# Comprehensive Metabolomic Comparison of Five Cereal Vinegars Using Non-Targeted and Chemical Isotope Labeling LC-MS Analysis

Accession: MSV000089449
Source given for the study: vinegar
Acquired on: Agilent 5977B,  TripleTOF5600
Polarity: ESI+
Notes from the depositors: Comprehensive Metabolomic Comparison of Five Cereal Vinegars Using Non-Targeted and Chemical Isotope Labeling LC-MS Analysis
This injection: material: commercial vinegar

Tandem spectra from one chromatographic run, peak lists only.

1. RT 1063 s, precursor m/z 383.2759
153.0313:5 383.2800:100

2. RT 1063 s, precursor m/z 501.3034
70.0681:17 86.0986:25 194.1214:5 291.1740:100 388.2188:14

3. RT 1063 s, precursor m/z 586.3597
70.0663:46 120.0772:26 183.1468:35 211.1385:43 229.1543:100 245.1280:29 358.1893:28 358.2180:28 376.2185:71 473.2789:32

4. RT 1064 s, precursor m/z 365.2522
55.0556:10 72.0807:61 103.0556:7 146.0594:7 202.1182:12 213.1348:6 220.1318:100 248.1231:7 252.1161:7 293.2190:19

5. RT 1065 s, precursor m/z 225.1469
67.0552:13 67.9377:9 70.9625:9 73.0449:11 79.0577:14 91.0568:10 166.9846:24 191.9899:11 192.9989:100 209.0263:97

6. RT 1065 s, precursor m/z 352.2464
77.0435:10 167.0820:8 182.1123:8 245.1545:19 282.1494:100 334.2032:44

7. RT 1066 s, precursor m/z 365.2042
55.0586:7 72.0823:39 105.0686:4 121.0616:7 220.1331:100 248.1220:5

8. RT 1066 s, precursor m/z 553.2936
129.1065:39 166.0854:44 195.0712:37 228.1440:35 261.0698:37 325.1833:34 375.1552:59 421.2544:51 467.2362:50 474.2216:100

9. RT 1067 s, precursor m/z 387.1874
192.0652:15 288.1076:14 288.1190:16 369.1562:21 387.1881:100

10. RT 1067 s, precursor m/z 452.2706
226.1110:9 251.1268:3 253.0953:13 339.1843:23 452.2773:100

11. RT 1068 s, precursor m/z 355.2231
70.0688:72 71.0501:9 73.0471:15 86.0947:28 139.1044:8 144.1037:100 250.9622:11 250.9723:11 266.9944:36 309.1631:12

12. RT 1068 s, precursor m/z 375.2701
72.0855:24 111.0808:32 135.0818:22 189.0869:29 258.1526:22 269.9948:46 285.1089:24 287.1643:51 321.2346:100 359.0732:26

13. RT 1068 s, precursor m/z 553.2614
86.0946:27 120.0780:38 166.0883:44 195.0849:51 240.0974:42 247.0656:31 375.1481:100 405.1794:59 474.2207:59 500.1832:44

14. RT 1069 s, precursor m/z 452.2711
162.0996:19 172.0678:19 226.1115:30 322.1560:9 339.1880:100 375.0871:10 406.1914:20

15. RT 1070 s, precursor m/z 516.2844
340.1859:2 369.1429:4 516.2833:100

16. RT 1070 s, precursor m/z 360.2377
67.0580:12 107.0850:19 159.0814:12 171.1031:32 185.1163:25 217.1224:14 233.1560:14 235.1427:14 289.1790:20 325.2004:100

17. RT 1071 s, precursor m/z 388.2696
73.0499:33 167.0818:19 207.0368:25 250.9660:36 265.0274:18 266.9994:100 268.9718:30 281.0505:24 355.0661:58 355.0767:34

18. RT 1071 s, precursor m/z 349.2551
71.0523:8 81.0730:25 91.0569:92 169.1047:24 257.1549:29 277.2196:91 331.1875:100 331.2196:33

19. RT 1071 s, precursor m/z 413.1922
189.0194:2 280.1385:7 301.1377:18 395.1472:3 395.2685:12 413.1914:100

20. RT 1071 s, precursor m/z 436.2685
124.0407:100 125.0944:4 149.0226:21 171.1018:10 249.1524:6 269.1919:12 277.2066:12 313.1837:3

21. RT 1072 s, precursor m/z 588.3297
588.2049:11 588.2437:11 588.2809:7 588.3253:100 588.3795:2

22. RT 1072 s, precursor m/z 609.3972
144.0992:39 209.0943:19 257.1888:10 280.1539:11 280.1736:24 393.2344:42 393.2538:100 421.2374:27 421.2490:33 564.3394:93

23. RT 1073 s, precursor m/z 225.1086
81.0705:6 84.9580:4 105.0363:7 135.0120:4 164.9682:6 166.9857:19 191.0106:6 192.9988:100 209.0283:83 225.1074:7

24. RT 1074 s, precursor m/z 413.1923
167.0657:1 195.0507:1 247.1174:10 413.1939:100

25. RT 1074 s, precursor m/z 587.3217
396.0908:3 527.1027:13 587.3156:100

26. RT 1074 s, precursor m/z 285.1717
77.0415:18 98.0974:22 128.0722:12 165.0732:18 175.1054:18 183.1096:37 211.1703:25 211.1841:100 225.0859:10 239.1787:21

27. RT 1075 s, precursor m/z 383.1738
178.0792:35 221.1073:58 251.0964:41 365.1767:75 365.2805:100

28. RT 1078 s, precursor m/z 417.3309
73.0665:4 228.1623:9 242.1706:25 265.2172:8 308.0625:6 381.2934:14 381.3182:5 382.2889:5 399.3075:7 417.3293:100

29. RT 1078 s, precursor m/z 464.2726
139.0388:2 206.1104:4 252.1232:24 305.1806:3 350.2002:4 351.1764:14 351.1933:47 446.2249:6 464.2666:100

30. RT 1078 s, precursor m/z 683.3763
70.0665:4 155.0860:6 263.1375:100 393.2477:15 565.3087:18 567.3187:12 584.3372:19 665.3199:27

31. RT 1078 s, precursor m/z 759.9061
207.0353:15 229.1439:31 229.1599:16 591.2984:100 680.3118:27

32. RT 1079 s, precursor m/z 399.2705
175.1432:9 257.1775:14 353.1629:45 381.1238:4 381.2574:17 381.3065:47 399.2698:100

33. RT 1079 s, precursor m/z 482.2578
135.0811:10 168.0740:12 213.1225:13 246.0690:14 265.2011:36 283.2016:100 301.1928:15 301.2212:51 319.2278:11 482.2593:82

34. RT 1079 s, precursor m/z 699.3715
217.1307:14 239.1352:8 314.1823:16 322.1863:14 360.1893:11 475.2524:100 538.2775:22 566.2835:33 566.3171:18 699.3611:17

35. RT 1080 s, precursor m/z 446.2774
118.0830:5 136.0645:5 446.2802:100

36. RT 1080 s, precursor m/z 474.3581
99.0426:4 246.1121:11 263.1401:7 274.1764:24 382.1343:5 456.3116:27 456.3436:100 474.3574:47

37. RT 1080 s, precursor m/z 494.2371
181.0771:31 209.0661:64 238.0942:100 266.0853:62 379.1606:4 379.1817:43

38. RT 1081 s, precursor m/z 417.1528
72.0823:13 160.1265:52 167.0721:100 168.0677:53 181.0438:14 181.0526:56 185.1608:14 191.0691:29 257.1879:50 399.3275:62

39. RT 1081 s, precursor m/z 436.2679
71.0862:6 124.0368:53 149.0329:4 149.0906:9 418.2281:30 436.2697:100

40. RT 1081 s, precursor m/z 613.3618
221.0781:9 283.0363:52 287.1519:95 356.0827:23 358.0741:88 613.3569:100

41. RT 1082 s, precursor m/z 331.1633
98.9886:9 241.0598:8 258.0580:17 270.0449:9 270.0573:18 285.0411:17 286.0475:8 287.0572:28 313.0396:18 315.0492:100

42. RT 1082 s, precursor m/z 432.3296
70.0658:4 72.0820:5 118.0887:100 120.0837:7 263.1417:10 391.0893:13

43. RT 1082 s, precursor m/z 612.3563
147.0711:22 221.0888:24 223.0829:38 266.9988:35 268.9979:43 281.0385:18 355.0621:30 357.0682:100 400.9863:26 402.9825:16

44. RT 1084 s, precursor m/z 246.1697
56.9670:4 57.0610:5 69.0723:27 86.0969:100 103.0518:9 128.0586:6 132.0993:11 173.0460:5 200.1630:40

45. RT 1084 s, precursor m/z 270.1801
55.0577:4 68.0546:6 69.0737:14 73.0430:6 84.9616:12 141.1024:15 156.0704:16 157.0972:100 169.0955:7 225.1577:62

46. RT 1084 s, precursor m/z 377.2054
132.0774:4 377.2017:100

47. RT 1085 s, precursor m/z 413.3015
96.0912:15 163.1126:19 301.1377:17 301.1537:9 359.2678:10 367.1712:19 377.2792:10 377.2970:20 395.2820:100 395.3083:90

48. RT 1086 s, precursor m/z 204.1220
56.9677:5 72.9398:27 77.0386:17 114.9850:20 188.1030:100 189.1163:9

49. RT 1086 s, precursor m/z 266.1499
66.0343:8 68.0489:4 107.0590:3 109.0686:7 109.0784:17 164.0837:4 220.1432:100 235.0957:53 266.1511:21

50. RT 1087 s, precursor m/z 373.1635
73.0502:32 250.9864:17 252.9606:40 253.0908:15 266.9977:30 268.0066:27 268.9982:100 283.0507:25 357.0747:88 373.1583:32

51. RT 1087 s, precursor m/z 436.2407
124.0445:50 149.0248:100 151.0749:55 161.0595:38 233.0701:45 285.1127:25 325.1047:27 327.1192:40 418.1557:30 418.2293:46

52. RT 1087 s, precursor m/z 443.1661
381.1750:100

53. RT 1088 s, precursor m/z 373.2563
73.0480:57 250.9762:84 252.9695:100 266.9919:70 267.0256:40 267.9971:43 268.9993:86 283.0497:31 357.0529:69 357.0735:77

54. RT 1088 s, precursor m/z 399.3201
72.0819:13 229.1982:10 252.1979:11 257.1865:9 265.2246:11 269.2061:8 346.2823:11 363.2961:33 381.3016:45 399.3157:100

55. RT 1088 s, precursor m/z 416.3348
70.0660:4 81.0692:1 236.0952:7 298.1040:10 335.2104:6 370.1643:3 398.2297:12 398.2818:3 416.3336:100

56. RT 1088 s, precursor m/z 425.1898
120.0821:12 155.0343:7 187.0948:15 407.2002:33 425.1863:100

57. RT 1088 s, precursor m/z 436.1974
109.1008:31 124.0389:78 137.0591:69 149.0176:36 149.0300:50 151.0687:41 161.0511:66 221.0834:22 293.2120:50 327.1360:100

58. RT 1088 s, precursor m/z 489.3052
70.0693:19 161.0914:19 183.1557:61 489.3016:100

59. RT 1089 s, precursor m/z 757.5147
509.2944:18 757.5127:100

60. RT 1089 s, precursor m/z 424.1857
120.0758:100 120.0829:50 221.9571:68

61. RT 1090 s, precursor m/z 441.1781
156.0683:9 167.0693:5 280.1458:19 423.2007:100

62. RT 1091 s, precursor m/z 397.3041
70.0712:14 79.0595:7 137.0697:14 344.2639:46 361.2924:62 379.2926:100

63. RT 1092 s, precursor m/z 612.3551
195.1411:27 221.0911:58 281.0406:33 283.0506:49 295.2173:29 295.2339:19 355.0703:24 356.0799:58 357.0704:100 402.9993:34

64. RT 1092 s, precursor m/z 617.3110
235.1441:25 415.1699:100

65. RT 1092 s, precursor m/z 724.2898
70.0689:4 137.0582:8 245.1131:100 256.0722:66 339.1194:4 367.0916:39 463.2199:24 480.1812:42 724.2924:18

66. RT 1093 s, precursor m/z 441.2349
105.0717:14 173.0977:34 201.1214:19 211.1422:20 283.2086:40 301.2180:24 405.2034:41 405.3383:14 423.2061:21 441.2398:100

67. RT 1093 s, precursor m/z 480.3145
167.0613:48 195.0595:100 195.1414:48 224.0847:58 252.0607:29 252.0809:87 295.2255:82 365.1387:20 365.1628:29 434.1360:16

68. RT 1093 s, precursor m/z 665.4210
209.0869:17 280.1628:17 280.1801:15 360.1794:7 393.2292:22 393.2532:26 393.2688:15 421.2415:89 506.3326:12 534.3295:100

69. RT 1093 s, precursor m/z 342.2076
115.0510:62 127.0540:21 127.0927:35 154.0831:41 154.0940:38 155.0921:100 183.1152:22 192.0861:23 296.1588:57 296.1964:28

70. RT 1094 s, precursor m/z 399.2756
71.0897:56 86.0999:62 225.1643:100 381.2698:65

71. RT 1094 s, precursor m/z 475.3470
86.0989:100 129.0683:18 158.1174:10 171.1138:30 246.1210:48 271.2012:76 315.1636:55 412.2789:47 457.3170:17

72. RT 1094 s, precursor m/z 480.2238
167.0592:21 195.0564:31 207.0302:6 213.1515:13 224.0824:53 252.0759:100 277.2019:29 277.2207:18 281.0522:14 302.1377:7

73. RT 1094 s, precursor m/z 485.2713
249.1268:3 255.1097:3 467.1948:9 485.2726:100

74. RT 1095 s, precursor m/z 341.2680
84.0423:10 126.0929:38 152.0610:12 153.0757:5 154.0859:100 165.0675:7 182.0704:5 229.0455:5 267.1605:11 267.1725:27

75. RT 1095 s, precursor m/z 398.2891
237.0793:7 380.3059:14 398.2928:100

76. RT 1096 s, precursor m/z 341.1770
84.0454:4 108.0836:4 109.0717:4 126.0890:32 152.0663:4 154.0848:100 221.1711:4 228.1002:4 267.1731:43

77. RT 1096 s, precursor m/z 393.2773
72.0824:42 91.0514:17 147.0784:21 150.0307:100 218.1164:26 260.1552:38 265.1542:14 340.2114:32 375.2556:79 375.2787:17

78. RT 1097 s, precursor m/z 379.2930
105.0703:73 147.0830:43 149.0260:65 156.8866:22 199.1310:100 344.2689:99 361.2905:34

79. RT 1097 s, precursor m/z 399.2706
85.1011:4 399.2724:100

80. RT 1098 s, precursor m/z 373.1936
73.0475:68 250.9719:91 251.9706:42 252.9647:33 267.0123:65 268.9955:100 269.0140:28 283.0435:26 357.0845:54 373.1988:99

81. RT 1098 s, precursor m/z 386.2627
84.9637:9 126.0899:34 154.0834:61 154.0914:8 267.1658:100 323.1990:12 341.0934:13 341.2100:25

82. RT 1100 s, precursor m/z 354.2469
59.0509:60 131.0811:67 139.0163:23 150.1115:24 163.0433:50 185.0052:80 291.1938:100 296.1104:34 336.0815:72 336.0945:36

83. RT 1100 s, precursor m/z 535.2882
517.2955:65 535.2958:100

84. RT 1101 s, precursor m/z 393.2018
81.0711:46 149.0053:47 150.0234:16 151.0216:32 375.1688:75 375.2767:100

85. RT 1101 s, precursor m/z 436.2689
81.0702:3 91.0564:3 124.0394:36 149.0173:6 149.0291:3 175.1105:8 418.2350:3 436.2740:100

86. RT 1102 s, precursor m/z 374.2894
73.0458:39 86.0953:10 93.0759:3 115.0383:21 252.9754:22 268.9949:46 269.9917:100 338.2661:13 358.0719:13

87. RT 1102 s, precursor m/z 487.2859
86.0980:73 231.1511:20 240.0691:20 367.1659:100 424.2801:81 469.2947:28

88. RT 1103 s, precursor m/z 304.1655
69.0748:17 126.9459:16 128.0463:59 146.0580:44 172.8711:9 231.1334:10 231.1495:36 258.1630:11 259.1276:11 259.1512:100

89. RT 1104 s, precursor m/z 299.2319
70.0631:9 154.0692:4 186.1520:39 209.0291:19 250.9879:28 266.0200:21 267.0087:47 283.0544:100

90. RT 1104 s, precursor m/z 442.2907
72.0810:43 86.0996:20 166.1157:47 184.1303:88 212.1224:100 213.1658:11 231.1689:44 265.1759:24 293.1869:19 442.2911:76

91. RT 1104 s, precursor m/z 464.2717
252.1163:17 305.1856:11 305.1960:6 305.2157:6 351.1819:18 351.2008:12 464.2778:100

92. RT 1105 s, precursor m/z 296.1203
66.9884:6 105.0724:4 119.0196:12 133.0403:12 181.0474:15 181.0557:39 207.0616:23 237.0821:100 255.0978:86

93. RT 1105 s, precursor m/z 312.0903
79.0552:25 98.9546:19 100.9666:9 122.9546:5 126.9488:16 139.0971:11 197.0227:72 253.0369:15 253.0547:100 271.0453:38

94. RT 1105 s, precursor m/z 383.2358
69.0731:19 86.0980:26 112.1110:18 196.1559:23 223.1433:25 224.1248:25 224.1505:100 252.1487:18 271.1987:18 305.1416:29

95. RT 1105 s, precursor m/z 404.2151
125.0984:2 151.1127:8 261.0446:10 291.1220:21 291.1377:27 404.2139:100

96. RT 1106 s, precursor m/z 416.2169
91.0563:10 105.0731:5 132.0961:9 146.0947:100 229.1290:16 257.1269:34 257.1401:36 286.2217:18 305.1706:60 416.2200:16

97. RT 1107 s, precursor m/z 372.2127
73.0488:23 223.9328:11 243.1252:11 249.9822:17 250.9689:15 251.9658:47 266.9970:57 268.0012:100 282.0555:40 356.0674:49

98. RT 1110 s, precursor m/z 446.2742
73.0468:16 136.0609:22 146.0579:15 253.1606:100 342.0079:12 400.2151:25

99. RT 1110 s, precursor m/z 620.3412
70.0660:7 70.0718:10 183.1496:36 211.1417:38 217.1311:9 263.1415:100 358.1924:28 358.2245:22 410.2077:18 574.2852:28

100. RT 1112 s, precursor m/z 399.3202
72.0824:19 346.2664:41 363.2838:10 363.2955:5 363.3148:7 364.2744:34 381.3059:100 381.3265:19 399.3248:42

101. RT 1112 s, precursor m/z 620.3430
70.0711:33 183.1499:50 195.1109:28 211.0593:21 217.1343:22 263.1210:36 263.1408:100 358.2080:56 410.1932:30 602.1426:36

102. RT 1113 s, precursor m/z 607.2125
410.1190:8 410.1405:10 607.2152:100

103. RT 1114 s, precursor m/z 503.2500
70.0685:27 84.0452:22 168.1080:15 181.0930:8 213.1206:26 263.1140:19 263.1394:100 293.1539:20 310.1817:31 321.1309:63

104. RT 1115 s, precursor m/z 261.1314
128.0550:24 144.0879:55 146.1004:18 158.0766:14 171.1012:62 187.1251:16 187.1348:67 214.1250:17 215.1268:100 261.1296:18

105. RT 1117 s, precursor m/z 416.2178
95.0496:11 99.0760:33 102.0899:56 133.1053:77 223.1223:17 223.1445:100 273.1638:74

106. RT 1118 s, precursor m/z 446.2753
91.0564:3 148.0654:18 293.2026:29 342.0131:9 364.1303:6 446.2705:100

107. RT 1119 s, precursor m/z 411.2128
79.0639:12 83.0841:12 105.0709:14 155.1229:22 234.1022:20 259.1959:14 277.2152:100 324.8885:16

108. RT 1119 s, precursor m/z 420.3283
79.0557:4 105.0695:7 107.0901:9 149.0216:14 191.1832:3 267.1976:7 275.2003:11 339.2507:100 357.2646:4

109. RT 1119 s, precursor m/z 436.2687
78.0351:9 81.0711:16 109.0999:11 124.0386:100 149.0262:20 155.1103:24 179.0751:5 277.2115:20 418.2785:11 436.2672:36

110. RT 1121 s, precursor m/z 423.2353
121.0638:18 405.1793:100

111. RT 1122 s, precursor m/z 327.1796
80.9743:22 98.9844:100 141.0665:19 151.0486:15 152.0598:75 153.0710:42 168.0525:21 215.0224:18 233.0449:43 251.0520:64

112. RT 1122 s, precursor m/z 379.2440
379.1239:14 379.1919:33 379.2278:14 379.2448:100 379.2709:5

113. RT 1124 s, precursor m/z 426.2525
91.0610:15 258.1063:100

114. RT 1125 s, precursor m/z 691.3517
70.0660:18 136.0735:16 215.1381:7 413.2624:18 413.2722:100

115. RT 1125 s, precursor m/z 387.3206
67.0576:21 72.0809:33 86.0954:24 161.1422:16 200.1856:100 229.1898:29 352.2789:60 352.2911:84 369.3010:74 370.2861:37

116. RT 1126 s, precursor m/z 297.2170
73.0476:11 156.1369:18 178.9965:17 191.0061:25 202.9998:12 207.0305:21 248.9875:82 265.0227:83 281.0516:100 297.2163:10

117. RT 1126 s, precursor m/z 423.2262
217.0529:18 271.1730:41 405.1791:100

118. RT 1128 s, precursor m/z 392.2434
95.0862:8 109.0662:6 137.1277:7 149.0222:100 150.0262:47 167.0356:5 189.1176:5 303.2295:10 339.2479:16 374.2049:11
